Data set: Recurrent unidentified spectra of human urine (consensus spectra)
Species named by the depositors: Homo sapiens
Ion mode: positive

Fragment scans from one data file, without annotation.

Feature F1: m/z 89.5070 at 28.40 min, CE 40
masses <- c(55.9346, 71.9405, 72.9374, 73.9379, 84.0031)
heights <- c(102, 26, 999, 10, 16)

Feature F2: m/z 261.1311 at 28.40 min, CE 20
masses <- c(237.9086, 261.1312)
heights <- c(6, 999)

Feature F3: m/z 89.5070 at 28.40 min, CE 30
masses <- c(55.9346, 60.9577, 70.0652, 70.9419, 71.9294, 71.9404, 72.0809, 72.9373, 84.0030, 87.0043)
heights <- c(90, 23, 18, 26, 49, 46, 190, 999, 43, 186)

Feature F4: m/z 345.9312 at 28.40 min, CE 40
masses <- c(89.0597, 156.0107, 172.0056, 174.0214, 190.0162, 197.0372, 200.0005, 208.8831, 226.8936, 250.8936)
heights <- c(49, 999, 661, 164, 78, 58, 168, 231, 120, 156)

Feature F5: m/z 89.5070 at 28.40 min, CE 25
masses <- c(55.9346, 71.9295, 71.9405, 72.0446, 72.9374, 74.9978, 77.9990, 84.0031, 87.0043)
heights <- c(73, 15, 53, 15, 817, 27, 45, 66, 999)

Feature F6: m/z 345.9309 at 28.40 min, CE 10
masses <- c(200.0005, 218.0112, 246.8625, 264.8729, 282.8834, 304.9406, 322.9512, 328.2048, 329.2071, 345.9306)
heights <- c(521, 115, 51, 150, 34, 171, 211, 205, 41, 999)

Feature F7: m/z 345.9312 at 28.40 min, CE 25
masses <- c(89.0598, 156.0107, 172.0057, 200.0005, 218.0110, 246.8624, 250.8936, 264.8729, 278.9250, 322.9513)
heights <- c(74, 328, 187, 999, 223, 64, 62, 209, 100, 58)

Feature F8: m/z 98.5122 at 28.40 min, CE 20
masses <- c(55.9346, 56.9424, 56.9650, 57.9350, 70.0654, 72.9374, 73.9378, 87.0043, 89.9639, 90.9480)
heights <- c(43, 606, 405, 94, 20, 999, 12, 39, 40, 319)

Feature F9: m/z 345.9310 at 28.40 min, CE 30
masses <- c(156.0108, 172.0057, 174.0215, 200.0005, 208.8830, 218.0111, 236.8780, 250.8936, 264.8730, 278.9250)
heights <- c(892, 532, 144, 999, 115, 216, 128, 176, 196, 107)

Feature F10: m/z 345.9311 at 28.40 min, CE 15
masses <- c(200.0005, 218.0111, 241.0270, 246.8624, 264.8729, 282.8835, 304.9405, 322.9510, 328.2047, 345.9305)
heights <- c(999, 234, 56, 70, 268, 61, 131, 166, 120, 301)

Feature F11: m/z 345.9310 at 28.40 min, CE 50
masses <- c(100.0758, 156.0108, 172.0056, 174.0214, 180.8882, 190.0162, 197.0373, 208.8831, 226.8937, 250.8936)
heights <- c(65, 999, 864, 161, 70, 78, 64, 298, 155, 112)

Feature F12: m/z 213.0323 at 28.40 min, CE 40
masses <- c(72.9373, 90.9479, 98.0602, 113.9638, 153.9951, 172.0056, 186.0213, 190.0162, 195.0217, 213.0322)
heights <- c(58, 71, 232, 19, 37, 999, 18, 58, 46, 19)

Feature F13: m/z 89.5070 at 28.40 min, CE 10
masses <- c(68.9938, 72.9373, 77.9990, 87.0043)
heights <- c(10, 36, 37, 999)

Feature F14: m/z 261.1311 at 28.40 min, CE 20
masses <- c(237.9086, 261.1312)
heights <- c(5, 999)

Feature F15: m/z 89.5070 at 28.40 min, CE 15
masses <- c(72.9374, 77.9990, 87.0043)
heights <- c(73, 37, 999)

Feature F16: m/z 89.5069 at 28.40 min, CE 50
masses <- c(55.9345, 60.9577, 70.9419, 71.9294, 71.9404, 72.0809, 72.9373, 73.9377)
heights <- c(179, 13, 23, 15, 42, 16, 999, 12)

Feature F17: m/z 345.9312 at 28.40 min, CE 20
masses <- c(156.0107, 172.0056, 200.0006, 218.0112, 246.8624, 264.8729, 278.9250, 282.8833, 304.9409, 322.9512)
heights <- c(94, 58, 999, 223, 71, 238, 65, 56, 75, 91)

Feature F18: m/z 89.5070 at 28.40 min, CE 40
masses <- c(55.9346, 71.9405, 72.9373, 84.0031, 87.0043)
heights <- c(107, 40, 999, 23, 26)

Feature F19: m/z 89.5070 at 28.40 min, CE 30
masses <- c(55.9346, 71.9294, 71.9405, 72.0446, 72.9374, 74.9978, 77.9990, 84.0031, 87.0043)
heights <- c(92, 14, 45, 20, 999, 12, 12, 53, 297)

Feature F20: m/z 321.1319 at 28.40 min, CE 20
masses <- c(233.0702, 252.8733, 256.8431, 257.8430, 274.8541, 275.8535, 275.8893, 277.0965, 293.9000, 321.1319)
heights <- c(28, 44, 85, 40, 92, 47, 22, 60, 48, 999)

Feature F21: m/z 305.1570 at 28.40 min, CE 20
masses <- c(193.8809, 221.8757, 237.8708, 255.8812, 260.8864, 273.8919, 275.9264, 278.8974, 280.9183, 283.8762)
heights <- c(34, 102, 76, 999, 97, 65, 30, 299, 29, 575)

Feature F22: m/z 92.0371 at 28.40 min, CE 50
masses <- c(52.0181, 56.9649, 58.9326, 59.9304, 60.9306, 60.9576, 61.9279, 65.0387, 75.9353, 76.9331)
heights <- c(23, 114, 31, 999, 35, 29, 62, 78, 25, 66)

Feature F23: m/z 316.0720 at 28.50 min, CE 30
masses <- c(173.0134, 187.1119, 188.1151, 208.0056, 217.0032, 244.8120, 244.9429, 248.8999, 252.8486, 264.8410)
heights <- c(999, 207, 185, 442, 356, 448, 164, 179, 261, 189)

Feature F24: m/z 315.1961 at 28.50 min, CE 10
masses <- c(168.9196, 217.0029, 231.0218, 274.8027, 286.9084, 291.8058, 291.8661, 291.9125, 292.8344, 315.1955)
heights <- c(64, 74, 65, 72, 78, 113, 59, 55, 88, 999)

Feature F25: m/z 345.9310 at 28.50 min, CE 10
masses <- c(200.0007, 218.0111, 241.0273, 282.8832, 305.8994, 322.9095, 322.9513, 328.2048, 329.2066, 345.9299)
heights <- c(215, 999, 230, 440, 126, 58, 475, 628, 197, 576)

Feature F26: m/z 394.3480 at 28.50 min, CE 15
masses <- c(195.1233, 248.0343, 353.1785, 353.7618, 353.8358, 370.7729, 371.7725, 371.8453, 389.7830, 394.3474)
heights <- c(28, 30, 36, 293, 63, 33, 563, 78, 66, 999)

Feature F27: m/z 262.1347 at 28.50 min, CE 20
masses <- c(262.1348)
heights <- c(999)

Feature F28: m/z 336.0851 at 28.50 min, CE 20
masses <- c(248.0343, 253.8560, 263.0577, 271.8470, 271.8671, 272.8671, 292.0603, 293.0684, 308.9001, 336.0864)
heights <- c(118, 61, 390, 87, 166, 156, 103, 258, 142, 999)

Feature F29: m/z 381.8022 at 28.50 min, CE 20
masses <- c(64.0327, 100.1121, 135.1636, 208.9252, 235.9732, 245.2120, 344.1389, 359.0284)
heights <- c(464, 755, 412, 548, 650, 312, 581, 999)

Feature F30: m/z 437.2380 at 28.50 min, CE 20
masses <- c(111.9206, 141.1807, 148.0839, 177.9616, 208.7835, 292.0595, 303.7267, 318.7923, 414.1735, 437.2366)
heights <- c(15, 15, 14, 14, 15, 27, 16, 22, 25, 999)

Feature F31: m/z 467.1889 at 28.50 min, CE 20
masses <- c(318.7918, 363.7899, 368.8147, 378.8004, 381.8003, 397.7948, 403.7956, 421.8057, 439.8171, 467.1886)
heights <- c(38, 49, 14, 60, 20, 78, 78, 69, 17, 999)

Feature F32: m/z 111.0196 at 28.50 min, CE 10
masses <- c(56.9651, 57.9351, 72.9372, 77.9987, 78.9988, 87.0038, 88.0040, 90.9474, 96.0089, 97.0092)
heights <- c(36, 41, 79, 101, 44, 972, 999, 37, 111, 599)

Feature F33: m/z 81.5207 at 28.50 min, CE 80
masses <- c(53.0386, 54.0337, 55.0178, 55.9346, 56.0170, 56.9649, 63.9425, 64.9422, 67.0416)
heights <- c(18, 19, 17, 66, 13, 236, 999, 34, 39)

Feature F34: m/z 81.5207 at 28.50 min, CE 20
masses <- c(53.0387, 54.0340, 56.9649, 63.9424, 67.0418, 70.0127, 72.9372, 74.9755, 79.0180, 79.0543)
heights <- c(26, 40, 999, 37, 58, 51, 14, 21, 129, 14)

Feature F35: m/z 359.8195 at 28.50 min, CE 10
masses <- c(318.7925, 336.8031, 354.8132, 359.8193)
heights <- c(999, 517, 18, 62)

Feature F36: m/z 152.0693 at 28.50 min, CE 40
masses <- c(88.0040, 97.0092, 110.0595, 111.0196, 111.0435, 115.9634, 116.9712, 133.9736, 138.9789, 152.0693)
heights <- c(873, 493, 999, 111, 46, 193, 65, 116, 52, 410)

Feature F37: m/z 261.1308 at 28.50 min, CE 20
masses <- c(237.9086, 261.1311)
heights <- c(6, 999)

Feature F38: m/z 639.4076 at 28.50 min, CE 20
masses <- c(80.9443, 639.4073)
heights <- c(12, 999)

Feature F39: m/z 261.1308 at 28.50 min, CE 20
masses <- c(237.9086, 261.1311)
heights <- c(7, 999)

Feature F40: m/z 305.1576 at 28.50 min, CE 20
masses <- c(221.8759, 235.8944, 237.8709, 242.8745, 255.8815, 260.8868, 264.8736, 265.8647, 278.8979, 283.8763)
heights <- c(107, 73, 195, 56, 999, 126, 68, 77, 259, 619)

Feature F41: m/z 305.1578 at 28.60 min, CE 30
masses <- c(191.8810, 192.8815, 225.8969, 226.8940, 253.8809, 254.8843, 277.9001, 282.8836, 305.1576)
heights <- c(9, 9, 5, 27, 17, 24, 8, 13, 999)

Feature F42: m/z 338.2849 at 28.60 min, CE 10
masses <- c(274.8653, 276.8967, 296.8653, 297.8784, 297.8965, 314.8544, 314.8769, 315.8862, 321.3159, 338.2847)
heights <- c(52, 43, 95, 53, 55, 40, 72, 125, 49, 999)

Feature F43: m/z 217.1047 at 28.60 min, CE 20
masses <- c(217.1049)
heights <- c(999)

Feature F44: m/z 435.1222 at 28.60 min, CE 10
masses <- c(223.1676, 241.1776, 259.0917, 259.1419, 435.1223)
heights <- c(12, 31, 999, 11, 811)

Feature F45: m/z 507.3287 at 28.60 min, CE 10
masses <- c(461.8079, 465.7483, 466.7467, 483.8220, 484.7566, 484.8280, 502.8383, 507.3288)
heights <- c(10, 13, 10, 12, 13, 31, 12, 999)

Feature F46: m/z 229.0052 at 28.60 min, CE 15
masses <- c(158.9884, 181.9504, 182.9265, 186.9833, 187.9590, 190.9157, 201.0099, 205.8963, 206.0111, 229.0046)
heights <- c(215, 38, 37, 110, 50, 35, 999, 41, 82, 82)

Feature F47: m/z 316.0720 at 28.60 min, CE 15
masses <- c(217.0033, 231.0217, 251.8987, 252.8486, 269.9095, 270.8594, 292.8363, 293.8968, 306.8127, 310.8463)
heights <- c(999, 500, 302, 210, 147, 130, 180, 225, 267, 141)

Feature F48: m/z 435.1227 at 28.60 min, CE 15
masses <- c(223.1671, 241.1775, 259.0917, 435.1224)
heights <- c(16, 22, 999, 330)

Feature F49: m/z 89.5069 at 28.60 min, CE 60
masses <- c(55.9346, 71.9404, 72.9373)
heights <- c(283, 39, 999)

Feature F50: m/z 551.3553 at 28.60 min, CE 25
masses <- c(80.9450, 82.9419, 90.9735, 415.8022, 551.3551)
heights <- c(42, 15, 14, 9, 999)

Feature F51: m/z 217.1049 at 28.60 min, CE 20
masses <- c(217.1049)
heights <- c(999)

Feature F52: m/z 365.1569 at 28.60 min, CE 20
masses <- c(279.8017, 280.7988, 292.8071, 293.8065, 311.8166, 318.7935, 321.8016, 341.8020, 342.7988, 365.1580)
heights <- c(17, 19, 18, 35, 17, 16, 16, 53, 35, 999)

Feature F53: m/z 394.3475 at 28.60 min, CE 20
masses <- c(201.8648, 219.8756, 248.0342, 309.7720, 327.7822, 353.7617, 371.7723, 371.8460, 389.7834, 394.3472)
heights <- c(74, 53, 28, 30, 27, 127, 305, 60, 35, 999)

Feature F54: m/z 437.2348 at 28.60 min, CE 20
masses <- c(267.8700, 273.7254, 292.0602, 318.7928, 336.8029, 372.7759, 373.7697, 396.7630, 414.1726, 437.2357)
heights <- c(23, 26, 58, 45, 37, 24, 65, 26, 52, 999)

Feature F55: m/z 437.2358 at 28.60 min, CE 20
masses <- c(66.9556, 287.8525, 292.0606, 318.7922, 336.8030, 372.7735, 373.7707, 391.7808, 414.1725, 437.2360)
heights <- c(14, 13, 50, 26, 23, 14, 47, 15, 19, 999)

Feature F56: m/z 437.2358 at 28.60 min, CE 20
masses <- c(117.9541, 135.1439, 291.2516, 292.0591, 304.2892, 314.8654, 318.7927, 336.8038, 373.7704, 437.2366)
heights <- c(17, 15, 16, 17, 15, 16, 37, 26, 18, 999)

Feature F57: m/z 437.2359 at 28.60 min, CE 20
masses <- c(236.0406, 292.0605, 300.7325, 311.0154, 318.7916, 336.8024, 340.8000, 373.7706, 414.1723, 437.2357)
heights <- c(20, 61, 21, 20, 48, 32, 19, 55, 48, 999)

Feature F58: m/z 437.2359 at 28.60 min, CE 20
masses <- c(233.0605, 291.9848, 292.0605, 318.7924, 336.8026, 353.3625, 373.7711, 413.7696, 414.1723, 437.2361)
heights <- c(19, 20, 51, 48, 21, 18, 52, 18, 32, 999)

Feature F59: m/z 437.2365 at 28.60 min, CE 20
masses <- c(56.0041, 73.0007, 112.9725, 248.9013, 318.7923, 336.8033, 373.7732, 393.4240, 401.0793, 437.2366)
heights <- c(25, 25, 22, 27, 31, 25, 32, 25, 25, 999)

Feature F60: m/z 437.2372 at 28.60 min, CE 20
masses <- c(133.0189, 266.7879, 280.1775, 292.0610, 318.7938, 336.8028, 373.7709, 414.1736, 414.7946, 437.2366)
heights <- c(20, 22, 22, 35, 25, 33, 31, 31, 20, 999)

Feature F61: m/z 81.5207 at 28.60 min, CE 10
masses <- c(53.0387, 54.0339, 56.9649, 61.0074, 67.0418, 70.0127, 74.9755, 79.0180, 79.0543)
heights <- c(34, 47, 999, 39, 11, 356, 17, 852, 26)

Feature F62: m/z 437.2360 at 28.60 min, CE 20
masses <- c(292.0596, 297.2328, 318.7929, 322.8879, 336.8037, 355.7570, 373.7701, 414.1732, 429.2039, 437.2361)
heights <- c(50, 19, 36, 20, 34, 20, 71, 28, 17, 999)

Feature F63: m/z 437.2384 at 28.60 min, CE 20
masses <- c(178.2276, 260.9026, 292.0600, 318.7921, 336.8027, 355.7591, 372.7731, 373.7703, 414.1727, 437.2359)
heights <- c(31, 19, 47, 62, 28, 20, 27, 59, 30, 999)

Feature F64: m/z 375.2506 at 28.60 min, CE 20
masses <- c(90.9750, 232.9271, 250.9379, 264.8721, 282.8826, 287.8846, 333.8517, 375.2503)
heights <- c(12, 9, 6, 10, 8, 10, 18, 999)

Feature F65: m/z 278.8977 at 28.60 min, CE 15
masses <- c(149.0237, 233.0701, 237.8721, 237.9102, 251.0804, 255.8468, 255.8824, 260.8875, 273.8569, 278.8978)
heights <- c(698, 580, 219, 130, 119, 125, 999, 254, 102, 800)

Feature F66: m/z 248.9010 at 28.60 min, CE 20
masses <- c(164.0051, 193.1223, 198.0241, 204.8728, 205.0159, 207.9951, 225.8860, 225.9149, 226.0055, 226.0188)
heights <- c(457, 123, 258, 120, 243, 451, 124, 109, 155, 999)

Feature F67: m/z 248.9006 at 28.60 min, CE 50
masses <- c(55.9345, 100.0758, 116.9626, 132.9582, 139.9821, 141.9976, 163.8852, 164.0048, 177.9978, 198.0239)
heights <- c(149, 626, 165, 123, 102, 105, 146, 444, 96, 999)

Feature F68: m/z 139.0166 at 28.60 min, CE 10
masses <- c(56.9426, 56.9651, 57.0451, 72.9372, 97.9909, 98.9838, 113.9630, 116.9711, 122.0592, 131.9733)
heights <- c(12, 999, 31, 21, 67, 43, 65, 43, 33, 16)

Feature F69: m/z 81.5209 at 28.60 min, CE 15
masses <- c(54.0341, 56.9650, 74.9757, 79.0182)
heights <- c(14, 999, 20, 63)

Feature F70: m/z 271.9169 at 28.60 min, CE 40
masses <- c(84.9599, 102.9705, 120.9810, 164.9160, 174.9003, 182.9266, 192.9109, 210.9215, 215.9269, 220.8837)
heights <- c(938, 234, 108, 140, 377, 76, 999, 398, 91, 111)

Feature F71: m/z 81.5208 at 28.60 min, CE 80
masses <- c(53.0386, 55.9345, 56.9649, 63.9425, 64.9423, 67.0417)
heights <- c(17, 26, 119, 999, 38, 29)

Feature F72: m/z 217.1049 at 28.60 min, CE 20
masses <- c(217.1049)
heights <- c(999)

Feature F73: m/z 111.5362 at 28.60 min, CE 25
masses <- c(56.9652, 57.9352, 61.0400, 68.0077, 77.0128, 86.0179, 88.0041, 89.0018, 97.0092, 98.0070)
heights <- c(201, 55, 90, 236, 486, 146, 999, 446, 575, 290)

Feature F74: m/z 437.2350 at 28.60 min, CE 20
masses <- c(292.0602, 318.7919, 336.8026, 355.7596, 373.7703, 414.1722, 437.2359)
heights <- c(58, 40, 28, 8, 57, 25, 999)

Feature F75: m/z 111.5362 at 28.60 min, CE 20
masses <- c(56.9652, 59.0026, 61.0400, 68.0077, 77.0128, 86.0179, 88.0041, 89.0018, 97.0092, 98.0069)
heights <- c(201, 60, 95, 210, 452, 145, 999, 459, 616, 299)

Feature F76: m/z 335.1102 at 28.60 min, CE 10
masses <- c(250.0270, 253.8358, 270.8674, 271.8467, 275.8870, 293.8542, 293.8982, 294.8629, 311.8563, 335.1098)
heights <- c(26, 42, 44, 87, 27, 117, 39, 122, 32, 999)

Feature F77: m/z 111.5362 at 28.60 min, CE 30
masses <- c(56.9652, 57.9352, 61.0399, 68.0077, 77.0128, 86.0180, 88.0041, 89.0018, 97.0092, 98.0070)
heights <- c(225, 52, 105, 218, 454, 151, 999, 436, 527, 286)

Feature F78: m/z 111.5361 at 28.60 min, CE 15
masses <- c(56.9652, 59.0026, 61.0399, 68.0077, 77.0128, 86.0179, 88.0041, 89.0018, 97.0092, 98.0069)
heights <- c(228, 61, 118, 284, 537, 139, 999, 447, 550, 271)

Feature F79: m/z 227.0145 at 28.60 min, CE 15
masses <- c(144.9570, 144.9923, 162.9676, 163.0031, 185.0671, 185.9871, 199.0196, 203.9046, 204.0067, 216.8911)
heights <- c(167, 178, 189, 196, 127, 438, 999, 261, 207, 141)

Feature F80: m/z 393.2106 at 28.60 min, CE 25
masses <- c(393.2102, 393.2982)
heights <- c(999, 28)

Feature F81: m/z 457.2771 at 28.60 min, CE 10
masses <- c(315.1793, 392.7647, 410.7751, 411.8101, 414.8020, 415.8049, 433.8148, 434.8649, 441.3206, 457.2767)
heights <- c(17, 21, 16, 23, 22, 67, 40, 15, 112, 999)

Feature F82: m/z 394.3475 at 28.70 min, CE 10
masses <- c(136.9876, 316.7995, 351.1083, 353.7608, 353.9249, 370.9171, 371.7719, 371.8447, 389.7820, 394.3470)
heights <- c(21, 22, 19, 105, 59, 47, 340, 26, 55, 999)

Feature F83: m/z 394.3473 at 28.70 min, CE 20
masses <- c(200.0010, 201.8643, 219.8752, 309.7717, 327.7820, 353.7611, 353.9258, 371.7720, 371.8455, 394.3469)
heights <- c(23, 70, 25, 35, 28, 101, 28, 210, 33, 999)

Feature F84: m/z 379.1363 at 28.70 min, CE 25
masses <- c(236.8772, 237.9077, 283.8136, 293.7987, 310.8025, 321.1297, 327.8045, 328.8123, 355.8007, 379.1363)
heights <- c(20, 14, 19, 24, 15, 15, 17, 26, 32, 999)

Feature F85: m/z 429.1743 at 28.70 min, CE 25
masses <- c(54.9814, 98.0166, 232.8896, 253.1417, 304.8676, 349.0974, 358.3548, 367.1078, 398.8117, 429.1769)
heights <- c(16, 18, 16, 999, 17, 27, 17, 41, 16, 77)

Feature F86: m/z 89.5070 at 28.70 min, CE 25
masses <- c(55.9346, 56.9648, 71.9296, 71.9405, 72.0446, 72.9374, 74.9979, 77.9990, 84.0031, 87.0043)
heights <- c(73, 21, 41, 49, 73, 999, 112, 25, 75, 775)

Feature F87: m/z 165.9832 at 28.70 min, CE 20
masses <- c(113.9640, 115.9645, 119.9626, 120.0812, 124.9567, 124.9779, 126.9723, 142.9674, 142.9784, 165.9828)
heights <- c(60, 323, 92, 108, 75, 80, 55, 999, 467, 120)

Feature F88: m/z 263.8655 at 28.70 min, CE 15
masses <- c(58.0653, 204.0081, 204.9667, 221.0338, 221.9726, 222.0187, 240.8690, 240.9503, 253.8807, 258.8793)
heights <- c(328, 549, 86, 90, 100, 999, 223, 76, 190, 229)

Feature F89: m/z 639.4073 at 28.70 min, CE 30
masses <- c(80.9443, 82.9412, 90.9729, 639.4071)
heights <- c(35, 8, 15, 999)

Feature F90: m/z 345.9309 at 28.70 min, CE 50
masses <- c(84.9595, 100.0759, 132.9693, 156.0107, 172.0057, 174.0209, 206.8876, 208.8830, 226.8934, 250.8941)
heights <- c(66, 71, 87, 999, 818, 177, 67, 296, 172, 68)

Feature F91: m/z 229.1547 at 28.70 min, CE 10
masses <- c(164.9156, 187.9010, 187.9317, 187.9592, 187.9874, 187.9995, 201.0095, 205.9118, 211.9570, 229.1547)
heights <- c(12, 9, 6, 12, 6, 6, 11, 17, 6, 999)

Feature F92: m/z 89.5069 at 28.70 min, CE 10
masses <- c(71.9294, 72.0444, 72.0809, 72.9372, 77.9988, 86.0063, 87.0042)
heights <- c(65, 21, 141, 102, 35, 29, 999)

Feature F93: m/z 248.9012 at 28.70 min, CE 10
masses <- c(204.8735, 205.0165, 207.9694, 208.0057, 224.9280, 225.9153, 225.9282, 230.1394, 230.8904, 248.9016)
heights <- c(109, 91, 84, 182, 63, 86, 184, 62, 251, 999)

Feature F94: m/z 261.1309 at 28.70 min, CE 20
masses <- c(261.1311)
heights <- c(999)

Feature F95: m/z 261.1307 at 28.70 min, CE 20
masses <- c(237.9085, 261.1310)
heights <- c(7, 999)

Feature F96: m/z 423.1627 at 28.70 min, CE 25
masses <- c(310.8012, 318.7918, 320.8296, 328.8120, 351.8131, 352.7973, 363.7892, 369.8245, 400.7968, 423.1625)
heights <- c(19, 16, 25, 21, 35, 18, 27, 10, 18, 999)

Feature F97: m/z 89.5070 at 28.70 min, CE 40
masses <- c(55.9346, 71.9405, 72.9374, 74.9978, 84.0032, 87.0044)
heights <- c(95, 34, 999, 12, 24, 30)

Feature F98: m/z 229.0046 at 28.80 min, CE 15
masses <- c(139.9795, 158.9882, 168.9721, 182.9988, 186.9829, 187.9758, 201.0096, 205.9869, 206.0313, 229.0048)
heights <- c(54, 192, 47, 68, 140, 60, 999, 55, 48, 88)

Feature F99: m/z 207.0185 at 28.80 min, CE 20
masses <- c(115.9645, 133.9751, 136.9749, 160.9745, 160.9894, 165.9821, 179.0002, 183.9927, 184.0040, 207.0161)
heights <- c(999, 148, 169, 133, 163, 228, 206, 219, 157, 167)

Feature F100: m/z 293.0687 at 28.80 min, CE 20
masses <- c(149.0235, 205.0161, 242.8911, 246.9243, 249.0424, 251.8857, 269.8515, 269.9101, 287.8825, 293.0685)
heights <- c(56, 70, 43, 41, 285, 45, 52, 31, 52, 999)
